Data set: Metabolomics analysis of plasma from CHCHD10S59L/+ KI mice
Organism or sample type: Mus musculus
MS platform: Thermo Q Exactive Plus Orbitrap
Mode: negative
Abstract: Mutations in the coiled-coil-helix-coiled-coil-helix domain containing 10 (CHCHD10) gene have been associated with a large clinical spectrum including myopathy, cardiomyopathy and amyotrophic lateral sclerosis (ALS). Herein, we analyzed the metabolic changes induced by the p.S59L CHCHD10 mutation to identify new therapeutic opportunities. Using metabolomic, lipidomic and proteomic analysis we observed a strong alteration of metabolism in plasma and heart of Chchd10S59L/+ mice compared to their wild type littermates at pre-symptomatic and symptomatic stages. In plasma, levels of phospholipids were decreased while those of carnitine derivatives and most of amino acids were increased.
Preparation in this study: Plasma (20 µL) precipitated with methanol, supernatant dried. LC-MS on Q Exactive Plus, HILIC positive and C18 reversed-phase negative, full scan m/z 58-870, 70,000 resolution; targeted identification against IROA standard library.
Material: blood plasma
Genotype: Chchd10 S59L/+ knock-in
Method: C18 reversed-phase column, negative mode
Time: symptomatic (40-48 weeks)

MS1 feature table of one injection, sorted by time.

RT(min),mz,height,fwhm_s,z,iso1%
2.60,96.984,1.7e5,4,-,-
2.63,114.933,5.4e5,3,-,-
2.63,96.984,1.7e5,1,-,-
2.66,99.924,4.6e5,3,-,-
2.67,114.933,5.7e5,9,-,-
2.67,96.934,1.6e5,5,-,-
2.67,61.987,3.1e5,6,-,-
2.67,99.925,4.7e5,4,-,-
2.69,96.949,3.8e5,2,-,-
2.71,118.926,2.9e5,2,-,-
2.72,61.987,2.7e5,3,-,-
2.73,173.045,1.6e5,6,-,-
2.74,118.926,2.8e5,1,-,-
2.74,61.987,2.4e5,6,-,-
2.75,99.925,4.5e5,2,-,-
2.78,115.039,2.0e5,17,-,-
2.78,99.924,4.0e5,1,-,-
2.80,118.926,3.0e5,2,-,-
2.81,111.008,1.7e5,14,-,-
2.83,129.018,5.0e5,12,1,7
2.83,147.065,2.7e5,5,1,7
2.83,85.028,1.8e5,12,-,-
2.83,164.947,2.2e5,14,-,-
2.85,118.926,2.9e5,1,-,-
2.89,99.925,4.5e5,7,-,-
2.90,61.987,2.7e5,14,-,-
2.90,188.002,2.1e5,6,1,9
2.92,99.925,4.5e5,3,-,-
2.93,453.076,1.5e5,7,-,-
2.95,103.039,3.4e5,65,-,-
2.97,118.926,2.4e5,2,-,-
2.98,99.925,4.4e5,3,-,-
2.98,98.963,2.3e5,7,-,-
3.02,99.924,4.6e5,2,-,-
3.03,205.071,1.7e5,5,-,-
3.05,118.926,2.8e5,5,-,-
3.09,352.854,4.8e5,273,-,-
3.09,118.926,2.6e5,2,-,-
3.14,118.926,2.7e5,2,-,-
3.16,118.926,2.7e5,4,-,-
3.24,118.926,2.7e5,3,-,-
3.30,118.926,2.7e5,2,-,-
3.36,147.044,2.3e5,3,1,12
3.38,165.074,6.6e5,6,1,5
3.38,299.936,2.3e5,4,1,13
3.38,232.059,4.5e5,6,-,-
3.38,174.828,3.8e5,199,-,-
3.38,256.105,3.5e5,6,-,-
3.38,324.914,2.4e5,4,-,-
3.38,428.068,1.9e5,4,1,21
3.38,318.010,1.8e5,6,1,18
3.39,308.995,8.7e5,6,1,7
3.39,326.911,2.4e5,4,1,11
3.39,294.030,2.0e5,6,1,15
3.39,297.939,1.9e5,4,-,-
3.39,355.000,1.7e5,6,1,17
3.39,123.901,1.7e5,248,-,-
3.39,288.937,1.6e5,4,-,-
3.41,118.926,2.7e5,3,-,-
3.41,117.918,1.5e5,13,-,-
3.43,118.926,2.6e5,3,-,-
3.44,147.065,2.2e5,5,-,-
3.52,118.926,2.7e5,4,-,-
3.52,145.050,2.7e5,14,-,-
3.58,113.925,1.6e5,4,-,-
3.61,118.926,2.6e5,7,-,-
3.62,197.902,3.0e5,154,-,-
3.63,270.121,2.6e5,5,1,14
3.63,205.936,2.0e5,286,-,-
3.63,113.925,1.6e5,6,-,-
3.67,179.936,2.6e5,326,-,-
3.76,277.087,1.6e5,6,1,15
3.77,414.097,1.7e5,6,-,-
3.81,118.926,2.5e5,13,-,-
3.81,245.114,4.1e5,5,1,12
3.88,113.023,2.6e5,16,1,7
3.88,113.925,1.8e5,20,-,-
3.90,270.121,2.0e5,5,1,12
3.92,170.941,1.8e5,153,-,-
3.94,117.055,2.9e5,7,1,8
3.97,198.936,8.6e5,260,-,-
4.02,118.926,2.5e5,20,-,-
4.05,90.932,2.0e5,96,-,-
4.09,142.050,1.6e5,9,-,-
4.14,90.932,1.7e5,2,-,-
4.21,163.941,2.4e5,270,-,-
4.22,118.926,2.2e5,1,-,-
4.23,113.925,1.8e5,13,-,-
4.23,90.932,1.9e5,6,-,-
4.25,119.034,2.9e5,41,-,-
4.25,118.926,2.3e5,2,-,-
4.30,118.926,2.4e5,3,-,-
4.34,118.926,2.5e5,2,-,-
4.36,118.926,2.2e5,1,-,-
4.39,118.926,2.2e5,2,-,-
4.41,118.926,2.5e5,6,-,-
4.48,144.066,7.6e5,6,1,7
4.48,90.932,2.0e5,16,-,-
4.51,113.925,2.1e5,17,-,-
4.52,117.018,2.0e5,4,-,-
